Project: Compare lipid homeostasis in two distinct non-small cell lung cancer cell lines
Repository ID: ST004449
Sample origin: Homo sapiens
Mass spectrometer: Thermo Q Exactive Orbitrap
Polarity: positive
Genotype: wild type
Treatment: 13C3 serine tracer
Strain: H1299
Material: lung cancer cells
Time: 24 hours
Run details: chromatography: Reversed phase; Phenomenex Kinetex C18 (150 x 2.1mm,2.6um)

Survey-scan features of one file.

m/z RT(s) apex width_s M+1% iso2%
434.0015 94 5.8e5 14 - -
318.7730 94 3.5e5 9 - -
422.8743 94 3.5e5 16 - -
436.6872 94 3.3e5 9 - -
484.8270 94 3.3e5 13 - -
621.7130 94 2.9e5 13 - -
665.8255 94 2.5e5 9 - -
549.9193 94 2.4e5 6 - -
345.8582 94 2.4e5 9 - -
360.0748 94 1.9e5 6 - -
609.8637 94 1.8e5 5 - -
315.9074 94 1.8e5 6 - -
489.9537 94 6.2e5 16 - -
505.7959 94 5.2e5 10 - -
563.7543 94 4.1e5 9 - -
623.7101 94 3.7e5 10 - -
503.7988 94 3.0e5 14 - -
494.8421 94 2.9e5 9 - -
382.0567 94 2.6e5 21 - -
551.9159 94 2.4e5 7 - -
571.8815 94 2.4e5 7 - -
368.9097 94 2.3e5 10 - -
277.1471 94 2.3e5 7 - -
398.0059 94 2.3e5 9 - -
281.1418 94 2.0e5 7 - -
739.6275 94 1.8e5 8 - -
374.7345 95 1.5e6 10 - -
434.6901 95 1.0e6 11 - -
492.6488 95 1.0e6 10 - -
364.9158 95 6.7e5 19 - -
604.5719 95 5.6e5 9 - -
389.8786 95 5.0e5 14 - -
565.7515 95 3.2e5 10 - -
679.6719 95 2.4e5 8 - -
496.8391 95 2.0e5 6 - -
316.7760 95 1.1e6 10 - -
548.6105 95 1.0e6 9 - -
445.8402 95 6.0e5 14 - -
486.6577 95 5.7e5 8 - -
340.0473 95 4.1e5 29 - -
494.6458 95 3.7e5 9 - -
507.7930 95 3.0e5 13 - -
656.7057 95 2.5e5 9 - -
609.8753 95 1.9e5 7 - -
461.7753 95 1.9e5 8 - -
625.7070 95 1.7e5 5 - -
401.8197 95 1.6e5 5 - -
490.6518 96 1.4e6 10 - -
488.6548 96 1.4e6 9 - -
428.6991 96 9.0e5 10 - -
273.9616 96 8.7e5 24 - -
608.5661 96 7.8e5 9 - -
447.8372 96 7.6e5 13 - -
376.7315 96 6.4e5 12 - -
549.9092 96 3.7e5 12 - -
666.5245 96 3.6e5 9 - -
542.7857 96 2.8e5 14 - -
324.1025 96 1.9e5 8 - -
519.7339 96 1.7e5 8 - -
447.9688 96 1.6e5 6 - -
606.5690 97 8.6e5 10 - -
546.6135 97 8.3e5 9 - -
550.6075 97 7.5e5 10 - -
480.8329 97 3.3e5 14 - -
681.6689 97 2.5e5 11 - -
277.9673 97 2.3e5 19 - -
662.5307 97 2.3e5 9 - -
561.7575 97 2.3e5 11 - -
658.7026 97 2.2e5 10 - -
668.5215 97 2.1e5 9 - -
403.8168 97 2.0e5 7 - -
461.8142 97 2.0e5 18 - -
370.7405 97 9.9e5 10 - -
270.7972 97 6.9e5 17 - -
366.9128 97 6.6e5 16 - -
456.7376 97 5.6e5 14 - -
566.5815 97 5.5e5 11 - -
424.8713 97 4.9e5 14 - -
538.7408 97 4.8e5 17 - -
610.5630 97 4.7e5 9 - -
624.5400 97 4.5e5 11 - -
596.6994 97 4.5e5 15 - -
514.6964 97 4.4e5 13 - -
664.5276 97 4.2e5 7 - -
260.8145 97 4.1e5 12 - -
552.6045 97 3.9e5 9 - -
540.7885 97 3.5e5 15 - -
392.7057 97 3.3e5 14 - -
598.6964 97 3.1e5 9 - -
598.7469 97 3.0e5 12 - -
682.4987 97 2.9e5 10 - -
600.7442 97 2.8e5 12 - -
426.8684 97 2.4e5 14 - -
568.5785 97 2.4e5 9 - -
287.8996 97 2.3e5 9 - -
628.6164 97 2.2e5 6 - -
574.6520 97 2.1e5 12 - -
660.7000 97 2.0e5 6 - -
716.6612 97 1.9e5 5 - -
560.5905 97 1.8e5 8 - -
690.5687 97 1.7e5 4 - -
538.7916 97 1.7e5 7 - -
714.6640 97 1.6e5 6 - -
632.6103 97 1.6e5 7 - -
463.7722 97 1.6e5 7 - -
438.9699 97 1.5e5 2 - -
319.0640 98 9.0e5 10 - -
448.6672 98 8.8e5 14 - -
446.6701 98 8.6e5 14 - -
506.6259 98 7.8e5 13 - -
450.6643 98 5.1e5 13 - -
482.8300 98 4.8e5 14 - -
444.6731 98 4.1e5 14 - -
562.5874 98 4.1e5 13 - -
620.5459 98 4.0e5 11 - -
534.7469 98 3.4e5 16 - -
340.8205 98 3.3e5 17 - -
285.9026 98 3.1e5 19 - -
335.9256 98 2.8e5 16 - -
630.6134 98 2.5e5 12 - -
680.5017 98 2.4e5 11 - -
411.9262 98 2.4e5 25 - -
592.7052 98 2.3e5 12 - -
337.9048 98 2.2e5 12 - -
602.5749 98 2.0e5 7 - -
516.6933 98 2.0e5 10 - -
680.0165 98 1.9e5 3 - -
320.0634 98 1.6e5 4 - -
278.8680 98 1.3e6 18 - -
396.7820 98 9.8e5 14 - -
388.7115 98 7.7e5 14 - -
304.9093 98 7.6e5 21 - -
454.7406 98 6.9e5 13 - -
564.5844 98 6.4e5 12 - -
508.6230 98 5.0e5 13 - -
308.9543 98 4.7e5 21 - -
330.7529 98 4.3e5 16 - -
452.7435 98 3.4e5 15 - -
463.8116 98 3.0e5 23 - -
544.6163 98 2.8e5 8 - -
332.7499 98 2.8e5 16 - -
353.0927 98 2.4e5 33 - -
540.7379 98 2.4e5 14 - -
622.7408 98 2.4e5 14 - -
328.1387 98 2.1e5 5 - -
400.7762 98 2.0e5 10 - -
639.6838 98 1.8e5 8 - -
453.8396 98 1.7e5 8 - -
612.5600 98 1.7e5 8 - -
306.9572 99 7.8e5 20 - -
618.7468 99 7.5e5 13 - -
390.7085 99 6.7e5 13 - -
626.5371 99 3.1e5 12 - -
570.6579 99 2.8e5 9 - -
337.9226 99 2.6e5 13 - -
580.5585 99 2.5e5 9 - -
712.6168 99 2.4e5 10 - -
638.5172 99 2.4e5 8 - -
458.7346 99 2.4e5 11 - -
510.7022 99 2.1e5 8 - -
510.6200 99 2.0e5 8 - -
405.8528 99 1.9e5 8 - -
452.6612 99 1.9e5 12 - -
468.7175 99 1.5e5 6 - -
478.7852 99 9.5e5 17 - -
504.6287 99 6.9e5 12 - -
338.8235 99 6.6e5 17 - -
394.7849 99 6.4e5 14 - -
622.5430 99 6.0e5 10 - -
594.7022 99 4.6e5 13 - -
257.9494 99 3.7e5 14 - -
470.7147 99 3.4e5 19 - -
530.6706 99 2.6e5 15 - -
448.9158 99 2.3e5 24 - -
710.6193 99 2.0e5 7 - -
668.8838 99 1.9e5 2 - -
362.8679 100 1.0e6 19 - -
398.7791 100 6.7e5 14 - -
562.7852 100 5.5e5 17 - -
274.7915 100 4.8e5 17 - -
413.2658 100 4.6e5 31 - -
265.1117 100 4.4e5 36 - -
512.6993 100 4.3e5 12 - -
616.7498 100 3.4e5 15 - -
572.6548 100 3.2e5 13 - -
455.3127 100 3.2e5 20 - -
734.6640 100 3.2e5 12 - -
654.6578 100 3.1e5 13 - -
610.6764 100 3.0e5 14 - -
528.6734 100 2.9e5 15 - -
388.9094 100 2.8e5 21 - -
424.8205 100 2.3e5 13 - -
714.6137 100 2.1e5 5 - -
670.6322 100 2.0e5 13 - -
646.7848 100 2.0e5 8 - -
556.7624 100 1.7e5 5 - -
500.8326 100 1.0e6 21 - -
272.7943 100 9.2e5 17 - -
642.7914 100 8.5e5 20 - -
536.7438 100 6.5e5 13 - -
476.7881 100 6.1e5 14 - -
504.8265 100 6.1e5 19 - -
412.7560 100 4.8e5 20 - -
676.7053 100 4.4e5 14 - -
258.0741 100 4.4e5 6 - -
678.7025 100 4.1e5 10 - -
386.7144 100 4.0e5 13 - -
698.7530 100 3.0e5 19 - -
652.6610 100 2.9e5 14 - -
328.7559 100 2.9e5 19 - -
502.6317 100 2.5e5 12 - -
674.7086 100 2.3e5 12 - -
462.6440 100 2.1e5 9 - -
728.8391 100 1.9e5 11 - -
347.0848 100 1.7e5 3 - -
418.8295 101 1.4e6 18 - -
316.1364 101 1.3e6 28 - -
502.8296 101 1.3e6 21 - -
280.8648 101 1.2e6 20 - -
560.7883 101 9.9e5 17 - -
582.8357 101 8.9e5 21 - -
422.8235 101 8.5e5 19 - -
436.8006 101 8.2e5 21 - -
302.1206 101 6.2e5 20 - -
558.7912 101 5.8e5 17 - -
620.7437 101 5.6e5 17 - -
336.8263 101 5.4e5 14 - -
700.7499 101 5.4e5 19 - -
726.7914 101 4.9e5 15 - -
364.8650 101 3.2e5 17 - -
275.0734 101 3.2e5 25 - -
410.7590 101 2.7e5 19 - -
345.8971 101 2.5e5 27 - -
680.6994 101 2.4e5 11 - -
504.8776 101 2.4e5 23 - -
521.7700 101 2.1e5 16 - -
738.6579 101 2.0e5 8 - -
668.6350 101 2.0e5 6 - -
564.8330 101 2.0e5 10 - -
622.7915 101 1.8e5 10 - -
404.6857 101 1.8e5 11 - -
411.9599 101 1.6e5 5 - -
523.7673 101 1.6e5 5 - -
584.8327 101 1.1e6 20 - -
480.7821 101 6.3e5 15 - -
644.7881 101 5.8e5 19 - -
586.8296 101 5.1e5 22 - -
414.7531 101 3.8e5 16 - -
612.6734 101 3.4e5 18 - -
352.8004 101 2.5e5 24 - -
550.7206 101 2.4e5 12 - -
380.8897 101 2.2e5 20 - -
288.7683 101 2.1e5 23 - -
464.6413 101 2.0e5 10 - -
520.6029 101 1.9e5 9 - -
286.7712 101 1.9e5 4 - -
378.0120 101 1.8e5 4 - -
564.7821 101 1.7e5 13 - -
302.9122 102 1.1e6 23 - -
360.8708 102 1.0e6 21 - -
724.7944 102 7.8e5 18 - -
702.7469 102 5.0e5 15 - -
282.8618 102 3.9e5 21 - -
736.6611 102 3.1e5 14 - -
692.6793 102 2.9e5 19 - -
390.9573 102 2.9e5 24 - -
552.9153 102 2.3e5 26 - -
469.8848 102 2.3e5 25 - -
332.1100 102 2.3e5 12 - -
263.0734 102 2.3e5 17 - -
482.7790 102 1.9e5 10 - -
614.6705 102 1.9e5 6 - -
380.8390 102 1.8e5 4 - -
578.5614 102 1.8e5 4 - -
458.8479 102 1.1e6 21 - -
446.8680 102 7.2e5 20 - -
640.7943 102 5.9e5 16 - -
328.9538 102 5.6e5 28 - -
274.9643 102 5.5e5 21 - -
722.7975 102 4.8e5 18 - -
554.9634 102 3.7e5 23 - -
492.7622 102 3.2e5 16 - -
694.6766 102 2.8e5 16 - -
472.9603 102 2.7e5 26 - -
646.8362 102 2.3e5 19 - -
264.9728 102 2.0e5 13 - -
586.6320 102 1.9e5 8 - -
656.6551 102 1.8e5 9 - -
441.2972 103 1.3e6 28 - -
666.8358 103 1.0e6 19 - -
636.7179 103 4.0e5 20 - -
467.9218 103 3.5e5 24 - -
656.7684 103 3.3e5 17 - -
496.7562 103 3.2e5 21 - -
291.9827 103 2.8e5 23 - -
349.9413 103 2.3e5 21 - -
324.9283 103 2.2e5 14 - -
526.8742 103 1.5e6 23 - -
462.8421 103 3.8e5 20 - -
472.7118 103 3.2e5 16 - -
554.7149 103 3.0e5 23 - -
738.7713 103 2.9e5 18 - -
382.8869 103 2.6e5 28 - -
522.6000 103 2.5e5 16 - -
393.0828 103 1.9e5 9 - -
704.7949 103 1.9e5 13 - -
534.7779 103 1.8e5 4 - -
455.9648 103 1.7e5 4 - -
524.8771 104 1.5e6 25 - -
518.8036 104 7.0e5 19 - -
746.8418 104 4.9e5 20 - -
516.8067 104 4.9e5 22 - -
294.8420 104 4.0e5 20 - -
716.7239 104 4.0e5 18 - -
520.8007 104 3.5e5 20 - -
506.8747 104 2.9e5 21 - -
413.9233 104 1.8e5 6 - -
550.9186 104 1.5e6 25 - -
664.8389 104 8.5e5 19 - -
598.8096 104 5.2e5 19 - -
658.7651 104 5.1e5 17 - -
376.8448 104 5.1e5 20 - -
494.7592 104 5.0e5 21 - -
438.7977 104 4.5e5 21 - -
552.7178 104 3.7e5 19 - -
718.7211 104 3.6e5 19 - -
493.9294 104 3.1e5 25 - -
354.7974 104 2.9e5 21 - -
474.8219 104 2.7e5 20 - -
670.8810 104 2.6e5 23 - -
446.9188 104 2.5e5 27 - -
586.8806 104 2.5e5 14 - -
495.9263 104 2.5e5 19 - -
452.7746 104 2.4e5 21 - -
401.9125 104 2.3e5 32 - -
588.6290 104 2.1e5 9 - -
638.7153 104 1.9e5 8 - -
568.9404 104 1.9e5 5 - -
434.8034 105 6.8e5 20 - -
624.8511 105 6.3e5 20 - -
552.9666 105 5.6e5 24 - -
576.7622 105 5.0e5 19 - -
634.7207 105 4.5e5 19 - -
470.9124 105 4.2e5 25 - -
660.7625 105 3.7e5 20 - -
742.7654 105 3.2e5 19 - -
317.9855 105 3.1e5 24 - -
368.0286 105 2.6e5 39 - -
716.9726 105 2.4e5 16 - -
599.9768 105 2.3e5 19 - -
291.0475 105 2.2e5 22 - -
556.8250 105 2.1e5 15 - -
455.9893 105 2.0e5 4 - -
674.7390 105 1.8e5 13 - -
640.5142 105 1.8e5 10 - -
608.8772 105 1.3e6 21 - -
400.8893 105 1.1e6 23 - -
688.8832 105 9.8e5 23 - -
287.9385 105 5.7e5 28 - -
578.7592 105 4.2e5 14 - -
530.9189 105 3.8e5 25 - -
442.3005 105 3.8e5 24 - -
435.9708 105 3.3e5 24 - -
692.8770 105 2.9e5 21 - -
588.8778 105 2.6e5 25 - -
498.8039 105 2.5e5 20 - -
612.9220 105 2.5e5 22 - -
616.7807 105 2.3e5 16 - -
351.9384 105 2.2e5 19 - -
634.9181 105 2.1e5 4 - -
632.7238 105 2.0e5 16 - -
404.8837 105 1.7e5 5 - -
316.0272 106 7.2e5 24 - -
528.8710 106 5.3e5 21 - -
290.9382 106 3.0e5 19 - -
634.9696 106 3.0e5 22 - -
303.9907 106 3.0e5 25 - -
343.9541 106 2.6e5 36 - -
304.0085 106 2.4e5 28 - -
471.8819 106 2.1e5 20 - -
523.9762 106 2.0e5 20 - -
542.8482 106 7.8e5 21 - -
261.9312 106 3.9e5 22 - -
389.0403 106 3.3e5 26 - -
264.9230 106 2.5e5 20 - -
668.8837 106 2.4e5 5 - -
254.8544 106 2.4e5 20 - -
309.9471 106 2.4e5 24 - -
370.0354 106 2.1e5 28 - -
347.8943 106 1.9e5 7 - -
720.8313 106 1.6e5 4 - -
331.0016 107 1.3e6 25 - -
714.9246 107 8.2e5 24 - -
740.7685 107 5.3e5 17 - -
252.8573 107 4.5e5 16 - -
284.0090 107 4.3e5 24 - -
680.8127 107 4.2e5 20 - -
351.0684 107 4.2e5 26 - -
730.8988 107 4.0e5 18 - -
498.8664 107 3.8e5 22 - -
